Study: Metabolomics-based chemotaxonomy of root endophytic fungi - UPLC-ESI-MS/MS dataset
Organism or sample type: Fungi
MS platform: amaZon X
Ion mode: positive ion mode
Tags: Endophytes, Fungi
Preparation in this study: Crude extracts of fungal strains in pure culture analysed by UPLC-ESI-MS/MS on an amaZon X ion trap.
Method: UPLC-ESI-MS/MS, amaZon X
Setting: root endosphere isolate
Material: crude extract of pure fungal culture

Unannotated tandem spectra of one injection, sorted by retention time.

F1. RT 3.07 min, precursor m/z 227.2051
121.154 (77)
135.124 (43)
139.116 (89)
140.002 (60)
141.078 (186)
145.043 (93)
147.040 (43)
149.036 (41)
152.116 (40)
153.053 (157)
157.059 (66)
165.052 (214)
167.067 (268)
169.054 (228)
172.968 (56)
181.048 (133)
183.055 (264)
185.010 (45)
191.019 (393)
207.032 (67)
209.064 (1000)
210.138 (142)

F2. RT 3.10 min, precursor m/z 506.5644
279.075 (123)
281.990 (137)
336.084 (205)
377.965 (202)
403.938 (123)
418.879 (128)
420.018 (317)
421.991 (137)
435.079 (136)
443.129 (156)
444.070 (141)
445.110 (153)
445.993 (138)
448.068 (273)
462.002 (452)
463.988 (167)
470.042 (144)
479.986 (433)
487.092 (208)
488.047 (1000)
489.033 (377)
490.004 (420)

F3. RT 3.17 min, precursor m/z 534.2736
276.980 (669)
277.961 (460)
401.101 (563)
448.956 (512)
458.937 (406)
470.153 (785)
471.151 (466)
472.007 (613)
473.986 (387)
475.121 (395)
475.937 (498)
486.927 (643)
487.985 (748)
489.034 (796)
490.009 (1000)
491.090 (433)
506.041 (751)
507.022 (843)
514.983 (787)
516.108 (783)
516.832 (461)
517.040 (545)

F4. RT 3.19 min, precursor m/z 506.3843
252.122 (225)
274.984 (591)
277.028 (490)
280.054 (273)
392.033 (232)
443.020 (353)
444.980 (285)
459.021 (328)
460.904 (417)
461.980 (239)
463.142 (371)
464.053 (470)
468.972 (282)
470.026 (478)
470.988 (228)
478.099 (288)
478.871 (239)
480.032 (275)
487.055 (300)
488.047 (1000)
489.081 (702)
489.962 (414)

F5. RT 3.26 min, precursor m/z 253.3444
138.107 (68)
177.178 (49)
190.062 (126)
190.970 (268)
192.020 (40)
192.981 (107)
203.134 (53)
204.948 (43)
207.018 (109)
209.055 (810)
210.043 (42)
211.045 (122)
217.098 (49)
218.009 (462)
219.958 (66)
222.095 (59)
224.011 (74)
234.000 (102)
234.291 (73)
235.048 (1000)
235.992 (274)
238.068 (52)

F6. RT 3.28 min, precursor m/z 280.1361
120.097 (66)
128.059 (32)
134.967 (40)
163.149 (45)
168.056 (33)
180.030 (1000)
182.047 (94)
202.070 (53)
219.028 (122)
220.023 (56)
224.031 (32)
230.082 (44)
234.825 (41)
236.009 (60)
238.012 (56)
251.049 (75)
252.240 (87)
253.970 (32)
255.955 (166)
256.318 (45)
261.101 (121)
262.139 (65)

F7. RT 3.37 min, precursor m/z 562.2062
360.970 (80)
443.031 (70)
446.987 (1000)
447.961 (267)
456.994 (127)
470.971 (76)
485.007 (59)
485.924 (64)
486.995 (585)
487.978 (169)
488.958 (65)
496.991 (158)
503.969 (722)
504.981 (198)
510.918 (64)
514.987 (754)
515.992 (196)
528.985 (279)
529.940 (56)
543.984 (349)
544.979 (147)
546.962 (125)

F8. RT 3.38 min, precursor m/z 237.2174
109.119 (34)
111.106 (91)
121.059 (33)
123.138 (45)
127.156 (31)
135.127 (45)
137.081 (395)
139.073 (247)
145.099 (38)
147.077 (97)
149.019 (353)
150.991 (102)
163.146 (60)
165.053 (122)
166.984 (64)
179.028 (49)
191.031 (63)
193.013 (1000)
194.106 (47)
195.061 (47)
209.110 (47)
219.020 (64)

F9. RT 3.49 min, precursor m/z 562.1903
237.040 (80)
413.972 (68)
445.019 (68)
446.953 (1000)
447.945 (178)
457.003 (100)
470.967 (74)
485.968 (102)
487.000 (535)
488.002 (138)
496.958 (133)
503.980 (710)
504.987 (224)
505.915 (80)
515.002 (693)
516.030 (160)
526.930 (63)
528.936 (187)
529.982 (79)
543.988 (211)
544.986 (94)
546.979 (74)

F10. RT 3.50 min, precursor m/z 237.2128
109.089 (80)
111.140 (120)
123.090 (54)
125.095 (71)
127.019 (52)
137.096 (524)
139.065 (292)
145.072 (68)
147.079 (104)
149.061 (419)
150.048 (52)
151.049 (118)
155.104 (49)
163.054 (80)
165.051 (149)
167.116 (81)
177.065 (55)
191.075 (175)
193.004 (1000)
194.047 (56)
209.050 (58)
219.008 (140)

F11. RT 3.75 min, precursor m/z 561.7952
237.133 (115)
275.085 (313)
277.095 (108)
307.133 (596)
308.114 (129)
309.094 (213)
486.017 (119)
487.037 (546)
500.057 (294)
501.076 (98)
503.047 (110)
506.115 (105)
506.943 (112)
507.453 (136)
508.528 (124)
508.983 (101)
518.007 (1000)
518.964 (250)
526.948 (109)
528.984 (107)
543.991 (613)
544.969 (464)

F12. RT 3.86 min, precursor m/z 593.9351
307.079 (491)
308.043 (176)
309.118 (660)
311.109 (168)
339.984 (329)
341.009 (172)
432.012 (217)
464.006 (346)
467.001 (183)
507.992 (167)
530.963 (208)
532.067 (168)
533.949 (275)
535.036 (197)
544.011 (223)
548.021 (393)
548.998 (170)
558.994 (219)
574.048 (630)
574.972 (357)
576.027 (1000)
577.030 (556)

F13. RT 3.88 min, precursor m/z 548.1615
263.074 (318)
307.104 (1000)
308.108 (80)
309.122 (696)
416.137 (134)
421.020 (85)
472.073 (138)
473.140 (99)
485.981 (143)
487.009 (96)
488.068 (87)
489.972 (785)
491.016 (176)
492.067 (88)
501.008 (93)
503.668 (159)
503.946 (322)
505.059 (169)
511.131 (88)
530.030 (589)
531.019 (235)
531.971 (144)

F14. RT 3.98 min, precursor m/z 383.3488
165.043 (12)
177.047 (30)
205.079 (540)
206.075 (58)
221.037 (1000)
222.064 (92)
223.057 (132)
263.002 (79)
263.968 (20)
265.020 (16)
287.132 (14)
305.030 (53)
347.034 (22)
365.067 (58)

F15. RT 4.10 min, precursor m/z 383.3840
136.098 (28)
139.150 (104)
164.111 (41)
168.018 (37)
182.060 (315)
186.080 (101)
200.126 (53)
205.079 (160)
210.016 (237)
221.078 (236)
222.085 (37)
223.118 (42)
226.082 (34)
228.050 (1000)
233.120 (99)
246.019 (487)
282.131 (483)
300.113 (45)
305.135 (29)
320.111 (46)
365.077 (42)
366.094 (390)

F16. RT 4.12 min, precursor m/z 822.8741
384.126 (278)
423.019 (339)
536.071 (360)
551.022 (325)
552.963 (295)
571.012 (257)
572.021 (396)
572.992 (313)
593.981 (297)
609.841 (291)
610.069 (308)
611.096 (891)
611.301 (259)
611.776 (229)
612.068 (1000)
612.869 (334)
659.073 (233)
758.955 (312)
772.972 (260)
802.917 (543)
803.170 (514)
803.958 (340)

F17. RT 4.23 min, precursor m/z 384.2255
139.093 (127)
164.023 (49)
182.068 (199)
183.105 (30)
184.062 (32)
185.989 (91)
200.037 (83)
210.003 (238)
221.047 (55)
228.027 (1000)
229.104 (36)
233.072 (44)
246.022 (433)
247.022 (44)
282.111 (404)
283.096 (98)
300.196 (41)
320.112 (80)
322.198 (35)
348.038 (49)
366.102 (291)
367.097 (62)

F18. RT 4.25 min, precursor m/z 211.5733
111.084 (106)
125.050 (107)
129.132 (200)
133.026 (43)
134.016 (56)
134.930 (50)
135.140 (134)
139.135 (166)
141.109 (146)
151.138 (173)
153.081 (1000)
161.147 (113)
175.115 (46)
178.000 (89)
179.020 (150)
181.115 (62)
187.865 (77)
192.139 (49)
192.926 (176)
193.108 (67)
195.032 (76)
201.897 (57)

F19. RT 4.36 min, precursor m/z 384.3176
139.084 (69)
164.040 (56)
182.056 (118)
185.995 (56)
200.022 (52)
205.067 (283)
206.000 (53)
210.087 (257)
221.059 (623)
227.997 (1000)
229.008 (66)
233.078 (92)
246.005 (547)
282.074 (321)
306.047 (157)
338.011 (65)
339.023 (73)
340.088 (61)
352.131 (74)
365.060 (230)
366.081 (712)
367.027 (129)

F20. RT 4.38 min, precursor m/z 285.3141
138.977 (51)
141.057 (60)
169.096 (56)
181.067 (70)
183.082 (191)
195.072 (149)
197.058 (52)
205.051 (1000)
206.073 (77)
207.097 (77)
219.087 (449)
220.034 (58)
221.132 (49)
223.080 (325)
225.089 (157)
231.115 (41)
237.097 (686)
238.171 (61)
240.997 (41)
249.003 (101)
267.087 (337)
268.042 (36)

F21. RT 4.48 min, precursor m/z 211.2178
105.117 (123)
116.019 (27)
119.011 (369)
123.026 (353)
137.084 (87)
139.114 (18)
141.031 (471)
145.022 (99)
151.048 (24)
153.084 (61)
161.033 (171)
167.191 (246)
175.057 (339)
176.052 (62)
193.086 (1000)
194.023 (144)

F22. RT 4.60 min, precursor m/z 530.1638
221.080 (132)
259.029 (100)
278.944 (112)
383.841 (91)
385.950 (93)
414.936 (1000)
415.953 (259)
439.013 (219)
454.036 (206)
454.982 (797)
455.982 (215)
471.978 (858)
472.922 (97)
479.045 (563)
479.975 (209)
494.011 (911)
494.937 (79)
496.952 (81)
500.019 (227)
511.046 (364)
512.027 (748)
512.967 (429)

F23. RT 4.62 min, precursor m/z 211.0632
105.109 (62)
123.084 (249)
124.162 (31)
125.104 (16)
133.123 (96)
135.086 (103)
136.083 (17)
137.115 (76)
147.130 (32)
149.130 (51)
150.115 (18)
159.062 (41)
163.071 (191)
164.081 (28)
165.080 (110)
167.029 (44)
177.041 (191)
178.014 (30)
181.106 (46)
182.140 (24)
191.062 (1000)
192.061 (153)

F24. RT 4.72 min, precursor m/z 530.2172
278.946 (184)
307.993 (62)
414.975 (822)
415.936 (196)
425.993 (78)
432.068 (68)
438.979 (196)
439.997 (60)
454.041 (256)
455.033 (900)
456.010 (244)
466.015 (100)
471.977 (595)
472.984 (150)
478.978 (408)
480.006 (138)
494.023 (774)
494.987 (307)
496.066 (80)
512.013 (1000)
513.004 (474)
513.979 (155)

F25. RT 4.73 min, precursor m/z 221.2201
106.989 (20)
109.021 (61)
111.104 (1000)
121.111 (63)
137.020 (23)
147.112 (49)
163.051 (28)
165.075 (149)
173.116 (68)
175.035 (90)
176.965 (110)
177.106 (50)
191.121 (179)
193.065 (366)
203.083 (24)

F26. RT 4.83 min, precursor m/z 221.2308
109.111 (81)
110.861 (43)
111.105 (1000)
137.019 (78)
137.162 (32)
139.116 (68)
145.084 (34)
147.022 (26)
151.989 (29)
153.029 (73)
165.047 (89)
166.022 (104)
175.103 (127)
177.032 (272)
179.082 (109)
184.178 (39)
185.114 (28)
191.078 (258)
193.033 (497)
194.048 (36)
202.991 (58)
203.221 (26)

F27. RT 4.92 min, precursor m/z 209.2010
123.140 (144)
131.114 (31)
133.140 (444)
135.134 (269)
139.145 (569)
145.053 (50)
147.142 (22)
163.091 (43)
165.051 (109)
167.116 (1000)
173.173 (15)
175.022 (38)
176.960 (81)
181.054 (66)
191.031 (133)
191.179 (107)

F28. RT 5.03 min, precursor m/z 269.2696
111.091 (92)
139.104 (30)
141.094 (280)
165.127 (63)
175.086 (113)
177.072 (41)
179.109 (43)
181.093 (34)
189.159 (40)
191.110 (51)
203.096 (31)
205.142 (56)
207.087 (463)
208.073 (60)
209.034 (431)
209.970 (63)
219.041 (109)
225.056 (245)
233.085 (357)
234.094 (41)
251.046 (1000)
252.064 (93)

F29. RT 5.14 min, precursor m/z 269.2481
111.153 (66)
139.116 (100)
141.085 (276)
165.110 (90)
175.116 (116)
179.121 (63)
181.108 (75)
191.108 (43)
193.058 (39)
195.104 (38)
205.084 (117)
207.108 (413)
209.098 (505)
210.119 (50)
219.089 (192)
221.052 (95)
225.113 (255)
233.106 (344)
234.130 (50)
249.089 (63)
251.107 (1000)
252.115 (126)

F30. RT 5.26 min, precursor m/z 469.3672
171.158 (103)
199.117 (74)
217.115 (129)
235.156 (99)
307.159 (62)
335.150 (140)
339.191 (64)
351.193 (87)
353.170 (138)
359.208 (72)
369.212 (95)
371.123 (149)
387.221 (220)
388.228 (72)
405.209 (172)
415.212 (218)
416.215 (65)
423.234 (152)
433.206 (562)
434.159 (154)
451.179 (1000)
452.184 (354)

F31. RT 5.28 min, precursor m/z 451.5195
199.132 (144)
217.131 (104)
235.155 (76)
289.134 (73)
291.148 (69)
295.262 (69)
307.166 (91)
313.272 (126)
317.156 (69)
335.127 (315)
351.153 (125)
353.143 (260)
369.140 (84)
387.209 (193)
405.192 (335)
406.187 (131)
407.270 (93)
415.162 (206)
416.259 (80)
423.193 (112)
433.193 (1000)
434.193 (359)

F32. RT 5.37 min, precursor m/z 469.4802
217.080 (102)
233.091 (69)
235.116 (135)
289.131 (58)
307.151 (59)
313.132 (89)
335.141 (71)
351.174 (74)
353.138 (193)
369.155 (63)
371.152 (117)
387.173 (134)
388.198 (72)
405.172 (128)
415.176 (143)
423.187 (119)
425.239 (62)
433.177 (376)
434.200 (62)
451.208 (1000)
452.217 (265)
453.195 (111)

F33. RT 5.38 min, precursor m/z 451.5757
199.024 (98)
217.124 (116)
237.118 (89)
295.200 (131)
296.179 (85)
307.161 (117)
313.174 (91)
317.147 (144)
319.130 (98)
335.133 (251)
337.136 (132)
351.212 (86)
353.089 (187)
355.097 (80)
359.181 (103)
369.128 (115)
405.205 (310)
415.208 (254)
423.219 (179)
433.170 (1000)
434.134 (395)
435.260 (167)

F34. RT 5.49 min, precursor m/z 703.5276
351.953 (144)
407.130 (164)
436.060 (167)
437.101 (221)
445.084 (137)
450.057 (116)
451.084 (171)
452.182 (130)
465.986 (175)
469.139 (162)
535.188 (158)
559.325 (115)
603.124 (162)
637.931 (108)
653.899 (112)
656.932 (114)
657.967 (157)
659.075 (154)
668.099 (120)
684.092 (732)
685.097 (1000)
686.060 (954)

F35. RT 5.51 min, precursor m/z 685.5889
414.023 (195)
415.132 (188)
416.174 (202)
430.202 (357)
476.087 (153)
524.135 (242)
559.960 (167)
566.131 (180)
622.036 (162)
622.839 (156)
626.132 (344)
632.174 (157)
637.985 (269)
639.115 (224)
640.090 (356)
648.157 (156)
649.051 (239)
650.041 (259)
666.071 (985)
667.111 (1000)
668.028 (690)
668.169 (292)

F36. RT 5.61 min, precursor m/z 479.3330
253.015 (141)
263.106 (105)
277.058 (113)
283.136 (156)
297.105 (115)
321.142 (105)
355.124 (285)
371.122 (108)
373.133 (335)
374.134 (123)
381.172 (167)
391.068 (196)
399.147 (523)
400.156 (145)
417.127 (1000)
418.162 (214)
435.162 (946)
436.135 (245)
443.214 (110)
460.076 (201)
461.177 (607)
462.106 (201)

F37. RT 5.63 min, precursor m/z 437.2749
185.049 (89)
233.022 (88)
235.045 (190)
262.992 (126)
275.091 (978)
277.055 (113)
280.995 (153)
313.066 (116)
335.061 (88)
341.122 (95)
345.211 (98)
347.135 (123)
354.209 (91)
361.041 (116)
392.082 (183)
393.989 (92)
396.991 (104)
406.043 (94)
412.459 (98)
418.133 (439)
419.216 (1000)
420.122 (636)

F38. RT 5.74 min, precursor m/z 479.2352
208.990 (161)
221.042 (134)
233.090 (105)
235.081 (135)
315.163 (177)
333.133 (133)
355.152 (153)
357.182 (93)
373.188 (198)
381.103 (182)
391.117 (169)
399.097 (284)
417.128 (818)
418.141 (157)
435.139 (520)
436.218 (127)
442.052 (138)
443.094 (181)
443.981 (88)
460.086 (1000)
461.101 (370)
462.268 (109)

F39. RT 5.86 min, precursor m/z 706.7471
287.008 (135)
398.277 (616)
399.286 (321)
441.115 (158)
443.085 (114)
560.347 (1000)
561.342 (594)
562.461 (108)
565.453 (97)
659.079 (120)
662.040 (113)
668.966 (180)
670.089 (280)
671.052 (109)
672.028 (173)
687.004 (210)
687.209 (135)
688.098 (276)
688.822 (101)
689.042 (162)
689.262 (116)
690.140 (193)

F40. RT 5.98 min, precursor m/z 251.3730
139.078 (410)
140.102 (34)
145.109 (69)
155.092 (24)
161.159 (24)
163.107 (23)
167.101 (51)
168.086 (52)
173.108 (85)
174.120 (97)
177.141 (50)
187.103 (32)
189.126 (63)
191.061 (43)
201.058 (47)
205.116 (341)
206.134 (43)
209.087 (84)
215.080 (23)
233.106 (1000)
234.103 (101)
235.078 (52)

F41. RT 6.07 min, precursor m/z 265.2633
135.022 (10)
139.094 (96)
159.025 (19)
175.165 (23)
177.069 (30)
178.046 (13)
191.040 (30)
191.185 (13)
203.093 (1000)
204.082 (131)
215.024 (12)
219.085 (49)
247.082 (777)
248.077 (122)

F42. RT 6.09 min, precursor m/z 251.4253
139.086 (497)
141.078 (73)
145.144 (65)
153.047 (68)
155.038 (128)
167.042 (236)
168.084 (312)
169.142 (65)
173.099 (150)
177.074 (104)
189.112 (82)
190.082 (76)
191.170 (130)
193.086 (137)
205.036 (357)
206.154 (53)
207.114 (114)
209.169 (311)
215.038 (85)
233.084 (1000)
234.112 (131)
235.136 (149)

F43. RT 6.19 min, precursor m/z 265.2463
135.114 (28)
139.080 (117)
149.103 (12)
171.053 (12)
175.129 (71)
177.056 (48)
187.068 (18)
191.049 (58)
203.105 (1000)
204.113 (121)
205.116 (11)
215.017 (13)
219.075 (37)
233.073 (20)
247.080 (945)
248.084 (109)

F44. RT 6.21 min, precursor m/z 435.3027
200.967 (49)
203.001 (1000)
203.976 (48)
205.069 (33)
233.154 (33)
255.039 (384)
256.099 (62)
257.094 (154)
258.029 (41)
259.064 (32)
273.081 (120)
274.096 (70)
297.056 (23)
345.084 (21)
375.088 (115)
376.130 (80)
391.079 (28)
398.860 (23)
417.115 (57)
418.205 (60)
419.033 (85)
426.709 (19)

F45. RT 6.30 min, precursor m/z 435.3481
183.032 (94)
185.033 (65)
203.028 (822)
204.041 (57)
205.050 (77)
219.138 (53)
237.061 (174)
255.062 (345)
256.069 (62)
257.050 (97)
273.072 (1000)
274.076 (255)
375.085 (175)
379.069 (66)
391.085 (59)
393.136 (53)
394.100 (59)
407.159 (53)
416.187 (107)
417.091 (189)
418.209 (107)
419.149 (232)

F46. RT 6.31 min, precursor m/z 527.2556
273.095 (53)
274.158 (16)
275.078 (1000)
276.084 (141)
277.081 (134)
399.054 (10)
464.143 (10)
508.179 (14)

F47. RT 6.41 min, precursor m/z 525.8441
165.070 (11)
179.072 (13)
205.162 (13)
219.074 (22)
223.110 (171)
224.117 (15)
237.073 (51)
273.078 (26)
275.099 (28)
289.029 (1000)
290.064 (160)
291.049 (107)
399.144 (10)
441.066 (62)
441.981 (11)
507.037 (650)
508.016 (173)
509.041 (108)

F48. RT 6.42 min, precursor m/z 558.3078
289.003 (240)
291.081 (256)
305.071 (185)
306.063 (515)
307.104 (431)
437.047 (192)
472.096 (323)
495.143 (330)
501.027 (548)
503.097 (240)
512.077 (287)
513.094 (293)
513.964 (246)
521.127 (291)
522.074 (193)
523.070 (235)
525.075 (359)
539.132 (898)
540.141 (1000)
541.140 (946)
542.117 (747)
550.058 (286)

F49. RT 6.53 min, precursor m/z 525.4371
205.090 (31)
219.011 (29)
223.098 (230)
237.077 (52)
258.957 (23)
275.109 (27)
289.028 (1000)
290.034 (162)
290.981 (99)
373.084 (21)
452.121 (23)
454.156 (22)
463.057 (24)
465.134 (42)
469.066 (22)
489.073 (37)
506.192 (94)
507.032 (687)
508.015 (207)
508.825 (32)
509.075 (80)
509.242 (36)

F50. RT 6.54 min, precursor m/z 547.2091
232.965 (49)
234.988 (39)
293.001 (80)
339.123 (46)
359.975 (210)
361.049 (47)
361.989 (106)
383.042 (48)
420.025 (1000)
421.039 (201)
421.987 (379)
460.087 (125)
461.042 (47)
462.023 (72)
484.062 (48)
485.052 (43)
511.190 (57)
520.026 (91)
528.118 (188)
529.056 (141)
530.067 (82)
531.120 (77)

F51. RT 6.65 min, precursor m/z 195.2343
106.928 (67)
115.049 (25)
121.083 (44)
125.147 (187)
137.082 (39)
145.115 (137)
149.149 (118)
151.076 (787)
153.008 (63)
160.970 (394)
165.143 (1000)
165.851 (217)
175.033 (242)

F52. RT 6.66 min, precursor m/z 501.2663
203.091 (303)
204.076 (34)
219.034 (408)
220.049 (77)
221.030 (57)
247.055 (125)
251.087 (82)
263.070 (34)
265.061 (164)
307.072 (37)
334.018 (33)
439.079 (48)
453.144 (50)
455.149 (52)
456.076 (93)
457.146 (92)
465.236 (100)
481.268 (34)
482.272 (65)
483.107 (1000)
484.126 (206)
485.127 (116)

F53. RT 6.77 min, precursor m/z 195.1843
111.116 (283)
124.927 (98)
125.118 (316)
133.139 (115)
135.071 (408)
136.958 (230)
141.021 (380)
151.077 (143)
153.022 (222)
164.992 (723)
166.048 (43)
175.189 (1000)
176.896 (111)

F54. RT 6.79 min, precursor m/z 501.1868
219.039 (161)
221.153 (121)
247.065 (111)
273.081 (133)
397.133 (221)
411.227 (81)
421.100 (148)
437.108 (109)
439.113 (82)
443.024 (100)
455.178 (120)
456.102 (93)
457.152 (94)
464.090 (127)
465.177 (238)
467.149 (92)
471.145 (164)
481.173 (315)
482.191 (428)
483.147 (1000)
484.207 (409)
485.208 (182)

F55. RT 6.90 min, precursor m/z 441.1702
241.107 (113)
267.091 (96)
291.215 (80)
326.154 (83)
351.116 (79)
366.281 (79)
377.077 (88)
379.250 (80)
381.126 (146)
395.148 (201)
396.103 (88)
397.189 (398)
398.198 (104)
403.250 (153)
404.137 (93)
405.229 (401)
406.194 (287)
411.246 (98)
421.226 (1000)
422.240 (875)
423.216 (930)
424.192 (976)

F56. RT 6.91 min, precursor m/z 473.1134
187.100 (85)
205.133 (89)
255.083 (99)
299.159 (73)
317.139 (75)
321.165 (83)
357.106 (124)
373.082 (98)
385.105 (75)
417.142 (106)
419.229 (206)
427.198 (87)
435.234 (291)
436.233 (194)
437.170 (980)
438.211 (237)
453.215 (1000)
454.172 (475)
455.176 (818)
456.094 (158)
456.304 (140)
457.201 (116)

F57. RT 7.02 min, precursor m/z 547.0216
273.051 (61)
278.200 (76)
294.981 (117)
296.012 (70)
307.081 (218)
360.020 (374)
361.011 (104)
361.972 (122)
420.027 (1000)
421.018 (236)
422.058 (426)
444.143 (68)
485.001 (73)
487.020 (273)
488.071 (91)
501.100 (79)
511.216 (95)
527.232 (304)
528.061 (179)
528.221 (65)
529.138 (418)
530.149 (291)

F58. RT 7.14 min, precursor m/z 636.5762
233.105 (101)
364.117 (25)
385.112 (22)
386.137 (1000)
387.133 (201)
388.140 (28)
466.231 (36)
467.211 (23)
547.897 (23)
549.005 (39)
558.165 (23)
573.125 (26)
574.144 (22)
589.080 (35)
599.034 (29)
601.146 (36)
610.452 (24)
617.109 (104)
618.178 (150)
618.971 (66)
619.276 (37)
620.272 (66)

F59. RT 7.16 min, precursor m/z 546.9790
295.056 (71)
300.022 (90)
307.087 (94)
327.028 (67)
342.029 (95)
360.043 (277)
361.031 (65)
362.071 (129)
420.016 (1000)
421.017 (238)
422.010 (330)
483.136 (73)
487.032 (209)
489.023 (122)
491.045 (61)
502.127 (81)
503.180 (73)
511.172 (66)
527.170 (285)
528.140 (222)
529.153 (445)
530.186 (333)

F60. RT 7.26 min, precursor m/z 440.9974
187.114 (90)
209.098 (126)
243.100 (97)
245.076 (85)
249.105 (66)
265.140 (89)
267.173 (199)
281.110 (70)
283.163 (87)
285.140 (124)
361.220 (67)
393.184 (64)
395.259 (104)
403.240 (143)
404.213 (98)
405.238 (423)
406.230 (147)
409.127 (67)
421.194 (715)
422.223 (272)
423.233 (1000)
424.222 (292)

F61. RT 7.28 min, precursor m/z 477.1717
209.077 (132)
225.182 (217)
227.137 (52)
233.146 (85)
239.107 (55)
251.107 (209)
255.099 (237)
293.195 (57)
357.144 (56)
372.075 (54)
421.237 (127)
423.192 (53)
433.157 (55)
439.235 (521)
440.189 (182)
441.205 (169)
442.174 (90)
457.192 (1000)
458.216 (397)
459.181 (594)
460.220 (438)
461.205 (107)

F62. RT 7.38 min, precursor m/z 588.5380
182.170 (26)
320.263 (60)
328.258 (34)
338.160 (53)
346.184 (31)
358.114 (50)
386.139 (28)
414.146 (87)
432.158 (424)
433.143 (140)
450.160 (38)
460.991 (30)
468.213 (175)
469.306 (85)
486.280 (72)
487.241 (26)
552.214 (54)
553.230 (36)
569.183 (44)
570.223 (1000)
571.232 (343)
572.209 (111)

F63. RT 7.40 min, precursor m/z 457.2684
163.069 (74)
187.125 (71)
219.052 (93)
229.119 (133)
239.213 (66)
243.129 (157)
257.069 (66)
275.086 (67)
289.136 (113)
293.172 (71)
339.166 (85)
363.214 (66)
403.281 (104)
411.197 (227)
412.238 (85)
419.228 (98)
421.158 (241)
422.232 (186)
437.209 (412)
438.210 (287)
439.199 (1000)
440.238 (468)
